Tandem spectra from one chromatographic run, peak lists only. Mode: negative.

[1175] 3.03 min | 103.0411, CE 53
54.974	31
55.053	29
57.034	52
59.014	100
73.030	37
103.041	76

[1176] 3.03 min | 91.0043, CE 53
72.489	91
87.394	100

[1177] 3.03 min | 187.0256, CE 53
50.322	21
53.881	24
64.696	22
99.010	57
115.923	34
129.021	100

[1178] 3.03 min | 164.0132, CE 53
53.323	62
53.363	69
73.391	75
79.616	71
86.035	75
120.055	100
120.873	92

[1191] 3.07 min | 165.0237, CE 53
79.958	9
80.966	100
119.866	5
124.000	5
139.168	5
152.199	5

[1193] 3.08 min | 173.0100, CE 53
71.226	12
84.863	12
93.035	20
111.010	100
119.394	12
148.126	11

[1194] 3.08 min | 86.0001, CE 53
60.061	20
62.373	19
86.000	100

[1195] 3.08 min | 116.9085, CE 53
73.030	68
75.064	17
90.025	19
99.927	100

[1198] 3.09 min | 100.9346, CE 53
66.880	45
72.000	45
100.935	100

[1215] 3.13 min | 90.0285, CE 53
52.710	3
56.121	3
62.574	3
72.017	4
72.696	3
75.776	3
79.933	3
90.028	100

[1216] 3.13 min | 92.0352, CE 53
50.875	12
55.343	13
60.535	12
79.980	12
90.465	12
92.035	100

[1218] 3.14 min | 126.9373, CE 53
82.947	100
91.974	60
114.136	40

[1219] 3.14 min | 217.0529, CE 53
61.642	9
79.314	9
83.466	8
85.427	9
91.212	9
91.975	18
96.286	8
115.022	100
154.222	9
217.054	60

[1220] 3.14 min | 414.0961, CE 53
59.014	38
59.131	28
70.571	25
72.993	48
87.778	28
103.611	24
209.387	28
224.536	36
414.097	100

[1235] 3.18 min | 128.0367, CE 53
82.030	3
84.046	1
91.974	1
128.037	100

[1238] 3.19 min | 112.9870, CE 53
56.890	6
68.996	100
81.954	10
88.093	7

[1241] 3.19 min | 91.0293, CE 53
52.655	15
54.728	15
62.971	16
78.259	18
91.029	100

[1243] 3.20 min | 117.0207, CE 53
73.030	56
81.010	17
99.927	100

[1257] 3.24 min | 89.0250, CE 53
71.014	3
87.009	2
89.025	100

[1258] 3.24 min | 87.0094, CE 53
57.306	15
59.699	12
60.790	12
60.807	12
69.021	12
87.009	100

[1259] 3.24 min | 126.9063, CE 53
82.947	1
126.906	100

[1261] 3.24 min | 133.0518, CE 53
71.014	35
72.993	33
75.009	19
87.046	20
133.052	100

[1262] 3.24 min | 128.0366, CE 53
55.721	56
56.651	56
60.851	59
61.295	58
84.944	100
91.922	65
99.415	63

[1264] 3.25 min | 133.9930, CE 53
79.958	20
80.966	100
133.993	16

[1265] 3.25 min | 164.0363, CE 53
54.266	8
57.343	7
76.703	7
77.150	7
79.360	7
85.857	8
92.051	100

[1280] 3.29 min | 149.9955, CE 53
54.912	58
60.194	57
61.924	56
91.658	71
115.498	80
149.996	100

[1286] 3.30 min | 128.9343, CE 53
59.147	42
60.202	43
65.573	45
66.391	44
69.324	48
91.974	100

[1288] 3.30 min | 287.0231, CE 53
91.975	28
148.054	100
163.077	31
227.937	21
287.023	37

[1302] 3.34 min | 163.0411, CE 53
88.892	8
91.975	12
119.052	100
163.042	40

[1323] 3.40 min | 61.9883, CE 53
61.988	100

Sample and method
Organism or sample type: Rattus norvegicus
MS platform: Thermo Q Exactive Orbitrap
Material: serum
Health: control (group housed)
Time: 3 weeks treatment
Treatment: vehicle (saline)
Run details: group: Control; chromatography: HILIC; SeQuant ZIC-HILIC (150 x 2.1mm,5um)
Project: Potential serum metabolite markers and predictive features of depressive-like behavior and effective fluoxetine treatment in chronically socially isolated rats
